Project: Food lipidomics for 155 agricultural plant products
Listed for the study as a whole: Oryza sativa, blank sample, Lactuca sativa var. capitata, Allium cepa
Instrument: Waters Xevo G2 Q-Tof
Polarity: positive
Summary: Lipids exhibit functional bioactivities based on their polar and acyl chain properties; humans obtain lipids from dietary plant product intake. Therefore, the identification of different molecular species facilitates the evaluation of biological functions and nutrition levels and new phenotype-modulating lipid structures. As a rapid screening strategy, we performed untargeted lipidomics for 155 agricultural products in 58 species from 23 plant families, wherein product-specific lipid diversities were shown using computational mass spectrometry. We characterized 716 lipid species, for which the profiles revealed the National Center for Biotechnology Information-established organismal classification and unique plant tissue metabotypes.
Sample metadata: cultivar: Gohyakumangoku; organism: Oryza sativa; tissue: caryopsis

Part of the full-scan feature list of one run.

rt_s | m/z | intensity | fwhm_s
87 | 111.081 | 8.3e2 | 5
87 | 272.150 | 6.4e2 | 4
87 | 229.154 | 1.2e3 | 2
87 | 255.188 | 9.2e2 | 2
87 | 129.102 | 8.5e2 | 5
87 | 295.191 | 7.3e2 | 5
88 | 215.127 | 6.2e2 | 9
88 | 253.143 | 1.0e3 | 24
88 | 243.118 | 9.7e2 | 5
88 | 246.173 | 7.6e2 | 4
88 | 295.153 | 6.4e2 | 2
88 | 218.142 | 5.9e2 | 3
89 | 139.049 | 1.2e3 | 16
89 | 311.300 | 1.1e3 | 3
89 | 239.128 | 9.0e2 | 10
89 | 271.157 | 6.0e2 | 8
89 | 213.113 | 1.3e3 | 48
89 | 340.280 | 7.9e2 | 5
89 | 199.131 | 6.4e2 | 7
89 | 257.176 | 6.3e2 | 7
90 | 269.137 | 8.4e2 | 10
90 | 130.158 | 6.4e2 | 5
91 | 155.107 | 1.3e3 | 9
91 | 251.186 | 1.1e3 | 22
91 | 169.124 | 6.8e2 | 10
92 | 244.153 | 1.1e3 | 6
92 | 227.200 | 1.0e3 | 6
92 | 267.118 | 7.8e2 | 15
92 | 237.182 | 7.5e2 | 4
92 | 243.122 | 7.0e2 | 3
92 | 230.149 | 6.1e2 | 4
92 | 195.138 | 9.7e2 | 7
92 | 255.123 | 7.4e2 | 2
93 | 487.287 | 1.7e3 | 3
93 | 494.327 | 1.7e3 | 7
93 | 141.091 | 1.0e3 | 18
93 | 262.165 | 7.5e2 | 11
93 | 291.192 | 7.2e2 | 1
93 | 296.232 | 8.8e2 | 2
93 | 696.408 | 6.8e2 | 4
93 | 129.089 | 6.7e2 | 4
94 | 300.290 | 1.4e3 | 4
94 | 299.259 | 1.2e3 | 7
94 | 170.128 | 1.2e3 | 3
94 | 195.126 | 8.1e2 | 2
94 | 370.330 | 6.9e2 | 7
94 | 130.161 | 6.8e2 | 6
94 | 255.197 | 6.7e2 | 2
94 | 488.290 | 6.2e2 | 4
94 | 260.150 | 1.7e3 | 15
94 | 280.162 | 1.2e3 | 21
94 | 227.203 | 1.1e3 | 9
94 | 257.139 | 6.6e2 | 5
94 | 265.143 | 6.1e2 | 5
94 | 239.085 | 6.1e2 | 2
95 | 237.148 | 1.3e3 | 4
95 | 213.149 | 9.8e2 | 11
95 | 209.114 | 8.3e2 | 10
95 | 185.083 | 7.9e2 | 3
95 | 195.143 | 7.6e2 | 4
95 | 269.178 | 6.4e2 | 6
95 | 151.097 | 9.8e2 | 2
95 | 129.102 | 8.5e2 | 12
95 | 246.171 | 8.2e2 | 3
96 | 267.151 | 9.6e2 | 6
96 | 391.281 | 9.6e2 | 9
96 | 179.108 | 7.9e2 | 12
96 | 165.093 | 7.9e2 | 9
96 | 526.430 | 6.7e2 | 5
97 | 139.049 | 1.0e3 | 10
97 | 255.195 | 8.4e2 | 3
97 | 288.187 | 8.9e2 | 5
97 | 129.107 | 6.7e2 | 4
98 | 482.324 | 1.3e3 | 5
98 | 209.117 | 1.0e3 | 7
98 | 190.962 | 8.5e2 | 9
98 | 288.174 | 6.7e2 | 7
98 | 229.109 | 6.1e2 | 21
98 | 253.183 | 6.1e2 | 14
99 | 171.149 | 1.3e3 | 19
99 | 185.118 | 1.1e3 | 41
99 | 211.097 | 9.4e2 | 16
99 | 253.218 | 6.2e2 | 4
99 | 302.216 | 6.0e2 | 4
99 | 263.168 | 5.9e2 | 5
99 | 225.152 | 8.0e2 | 9
100 | 103.956 | 7.8e2 | 4
100 | 403.236 | 6.8e2 | 13
100 | 187.096 | 6.7e2 | 19
100 | 717.341 | 1.5e3 | 5
100 | 157.084 | 1.2e3 | 6
100 | 239.127 | 8.3e2 | 4
100 | 285.172 | 6.6e2 | 6
100 | 239.202 | 6.4e2 | 2
100 | 225.108 | 6.3e2 | 4
101 | 610.240 | 1.0e3 | 4
101 | 197.155 | 9.1e2 | 9
101 | 288.179 | 8.0e2 | 3
101 | 391.285 | 8.0e2 | 11
101 | 119.094 | 6.6e2 | 7
